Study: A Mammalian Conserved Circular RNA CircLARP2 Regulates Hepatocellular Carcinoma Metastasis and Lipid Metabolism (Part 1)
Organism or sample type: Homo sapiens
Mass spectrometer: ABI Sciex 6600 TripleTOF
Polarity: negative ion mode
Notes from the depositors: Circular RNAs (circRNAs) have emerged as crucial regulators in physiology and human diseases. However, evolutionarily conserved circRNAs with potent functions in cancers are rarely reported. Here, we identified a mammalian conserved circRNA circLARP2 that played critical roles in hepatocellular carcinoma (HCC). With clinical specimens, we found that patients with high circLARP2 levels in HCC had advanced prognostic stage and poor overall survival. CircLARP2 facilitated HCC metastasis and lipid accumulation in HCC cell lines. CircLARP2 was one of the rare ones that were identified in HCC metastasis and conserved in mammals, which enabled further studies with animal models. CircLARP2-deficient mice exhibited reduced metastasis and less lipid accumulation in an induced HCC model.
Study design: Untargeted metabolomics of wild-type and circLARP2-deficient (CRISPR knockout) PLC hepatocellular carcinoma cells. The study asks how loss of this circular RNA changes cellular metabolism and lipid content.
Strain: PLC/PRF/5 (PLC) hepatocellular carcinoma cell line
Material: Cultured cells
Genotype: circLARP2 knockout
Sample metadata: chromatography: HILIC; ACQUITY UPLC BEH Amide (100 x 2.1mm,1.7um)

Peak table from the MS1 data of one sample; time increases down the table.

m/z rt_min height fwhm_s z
335.033 5.04 1.9e3 7 -
1061.045 5.04 1.6e3 5 -
1196.065 5.04 1.6e3 7 -
581.040 5.04 1.2e3 7 -
1098.087 5.05 8.4e3 5 1
1059.017 5.05 5.4e3 7 -
1180.094 5.05 5.2e3 7 1
427.015 5.05 5.2e3 5 -
373.008 5.05 3.6e3 4 -
1181.081 5.05 2.7e3 7 -
905.001 5.05 2.1e3 6 -
709.029 5.05 2.0e3 10 -
1164.992 5.05 1.7e3 4 -
209.007 5.05 1.4e3 6 -
853.097 5.06 7.8e3 5 1
1059.033 5.06 6.6e3 5 -
822.003 5.06 4.2e3 10 -
936.100 5.06 3.9e3 6 -
591.019 5.06 2.8e3 3 -
381.006 5.06 2.2e3 8 -
449.065 5.06 1.5e3 7 -
1018.059 5.06 1.3e3 6 -
499.040 5.06 1.2e3 5 -
1182.069 5.06 1.2e3 5 -
776.073 5.07 3.5e3 6 -
773.094 5.07 2.4e3 7 -
381.014 5.07 2.3e3 6 -
937.117 5.07 2.2e3 4 -
695.065 5.07 1.9e3 6 -
455.014 5.07 1.8e3 7 -
940.077 5.07 1.6e3 7 -
1101.011 5.07 1.2e3 7 -
1017.084 5.08 4.6e3 8 -
675.093 5.08 2.6e3 3 -
550.292 5.08 1.8e3 8 -
143.501 5.08 1.1e3 12 -
1100.068 5.08 1.1e3 4 -
791.029 5.08 9.8e2 4 -
800.057 5.09 5.5e3 4 1
964.048 5.09 4.2e3 3 -
1085.004 5.09 2.0e3 3 -
890.009 5.09 1.8e3 3 -
858.080 5.09 1.5e3 4 -
545.013 5.09 1.3e3 12 -
308.377 5.09 1.2e3 6 -
631.039 5.10 5.5e3 5 -
1136.022 5.10 4.0e3 3 -
232.018 5.10 3.8e3 4 -
950.068 5.10 3.3e3 4 -
562.038 5.10 3.3e3 3 -
897.025 5.10 3.2e3 7 -
463.018 5.10 3.1e3 5 -
883.057 5.10 2.0e3 14 -
1143.039 5.10 1.5e3 6 -
898.041 5.10 1.5e3 5 -
1100.978 5.10 1.1e3 6 -
1052.064 5.11 8.3e3 5 -
1134.056 5.11 7.8e3 4 1
1031.079 5.11 6.7e3 4 1
1118.564 5.11 6.6e3 4 -
1036.555 5.11 6.4e3 4 -
995.546 5.11 6.1e3 4 -
1077.556 5.11 5.1e3 4 2
954.560 5.11 4.5e3 3 -
1159.551 5.11 3.7e3 3 -
950.087 5.11 3.5e3 6 -
1099.076 5.11 2.9e3 4 -
875.064 5.11 2.8e3 3 -
972.027 5.11 2.8e3 5 -
913.566 5.11 2.3e3 4 -
555.047 5.11 2.1e3 4 -
965.538 5.11 2.0e3 3 -
308.358 5.11 1.9e3 7 -
1088.557 5.11 1.8e3 3 -
883.541 5.11 1.7e3 4 -
873.045 5.11 1.5e3 5 -
1160.074 5.12 3.6e3 3 -
794.525 5.12 2.7e3 6 -
719.052 5.12 2.6e3 6 -
650.021 5.12 2.5e3 5 -
713.780 5.12 2.2e3 11 -
1014.057 5.12 2.0e3 5 -
1130.059 5.12 1.8e3 7 -
222.326 5.14 6.3e3 8 1
619.014 5.14 1.8e3 4 -
637.222 5.14 1.3e3 6 -
305.873 5.14 1.3e3 5 -
171.030 5.14 1.1e3 6 -
712.788 5.15 5.8e3 5 -
638.065 5.15 5.5e3 4 -
884.059 5.15 3.3e3 6 -
1180.065 5.15 2.8e3 5 -
448.040 5.15 1.1e3 4 -
801.474 5.15 1.1e3 4 -
556.064 5.16 8.5e3 4 -
720.071 5.16 4.8e3 4 -
1069.008 5.16 3.6e3 3 1
1128.056 5.16 2.1e3 9 -
733.006 5.16 1.6e3 3 -
936.978 5.16 1.2e3 9 -
473.038 5.16 1.1e3 8 -
143.509 5.16 1.1e3 10 -
978.006 5.16 1.1e3 9 -
690.991 5.17 7.1e3 3 -
362.979 5.17 6.6e3 2 -
444.986 5.17 5.8e3 4 -
772.989 5.17 4.5e3 3 -
854.995 5.17 3.8e3 5 -
936.999 5.17 3.4e3 5 -
390.641 5.17 1.5e3 5 -
1018.969 5.17 1.3e3 5 -
565.054 5.17 1.3e3 6 -
79.386 5.17 1.2e3 11 -
417.037 5.17 1.1e3 5 -
797.536 5.17 1.1e3 4 -
467.559 5.18 7.6e3 6 -
921.051 5.18 6.3e3 5 -
1014.535 5.18 3.6e3 9 -
1070.732 5.18 3.5e3 3 -
1180.400 5.18 2.6e3 5 -
1137.537 5.18 2.6e3 9 -
1152.408 5.18 2.5e3 6 -
1097.711 5.18 2.4e3 4 -
921.558 5.18 2.1e3 6 -
1178.504 5.18 2.0e3 4 -
1070.376 5.18 1.8e3 4 -
1069.059 5.18 1.2e3 6 -
64.020 5.18 1.0e3 6 -
427.023 5.19 7.8e3 6 -
921.064 5.19 7.3e3 8 -
1014.025 5.19 6.0e3 8 -
740.000 5.19 6.0e3 10 -
1096.037 5.19 4.5e3 9 -
794.545 5.19 3.6e3 6 -
1180.051 5.19 3.5e3 6 -
838.537 5.19 2.6e3 5 -
366.051 5.19 2.4e3 6 -
468.553 5.19 2.0e3 6 -
865.037 5.19 1.2e3 4 -
1071.041 5.19 1.1e3 9 -
1121.476 5.19 1.0e3 5 -
973.036 5.20 5.7e3 7 -
1153.055 5.20 2.0e3 12 -
1178.091 5.20 1.8e3 4 -
1121.523 5.20 1.7e3 9 -
63.852 5.20 1.6e3 5 -
141.584 5.20 1.5e3 12 -
411.985 5.20 1.3e3 6 -
1047.035 5.20 1.1e3 10 -
795.505 5.20 1.1e3 7 -
631.052 5.21 7.0e3 6 -
932.029 5.21 4.9e3 13 2
1178.533 5.21 3.1e3 9 -
701.025 5.21 2.8e3 7 1
1153.077 5.21 2.6e3 5 -
891.536 5.21 2.6e3 9 -
64.037 5.21 2.1e3 4 -
79.598 5.21 1.9e3 6 -
632.041 5.21 1.8e3 12 -
1014.502 5.21 1.7e3 6 2
1129.072 5.21 1.1e3 7 -
1029.039 5.21 1.1e3 14 -
1108.019 5.21 1.1e3 7 -
1097.010 5.21 1.1e3 10 -
879.542 5.22 8.3e3 8 1
1055.034 5.22 5.7e3 7 -
891.027 5.22 5.6e3 6 -
1167.565 5.22 4.4e3 8 -
1055.539 5.22 3.2e3 9 -
1126.559 5.22 3.2e3 7 -
1096.539 5.22 2.9e3 8 -
1152.381 5.22 2.8e3 5 1
63.859 5.22 2.7e3 5 -
958.008 5.22 2.6e3 8 -
973.540 5.22 2.5e3 12 -
1015.035 5.22 2.3e3 3 -
63.849 5.22 2.0e3 11 -
965.063 5.22 1.7e3 12 -
1098.377 5.22 1.6e3 5 -
795.542 5.22 1.5e3 5 -
472.879 5.22 1.5e3 6 -
1121.499 5.22 1.2e3 11 -
877.246 5.22 1.0e3 3 -
309.028 5.22 1.0e3 4 -
921.526 5.22 1.0e3 4 -
96.245 5.22 1.0e3 5 -
838.034 5.23 6.0e3 3 -
472.037 5.23 5.1e3 15 -
962.543 5.23 3.8e3 3 -
1046.049 5.23 3.3e3 12 1
1178.006 5.23 2.9e3 7 -
187.024 5.23 2.8e3 5 -
932.527 5.23 2.3e3 9 -
702.017 5.23 2.0e3 9 1
1172.999 5.23 1.9e3 4 -
637.241 5.23 1.9e3 6 -
1004.052 5.23 1.6e3 4 -
850.526 5.23 1.5e3 8 -
565.045 5.23 1.3e3 4 -
679.022 5.23 1.1e3 5 -
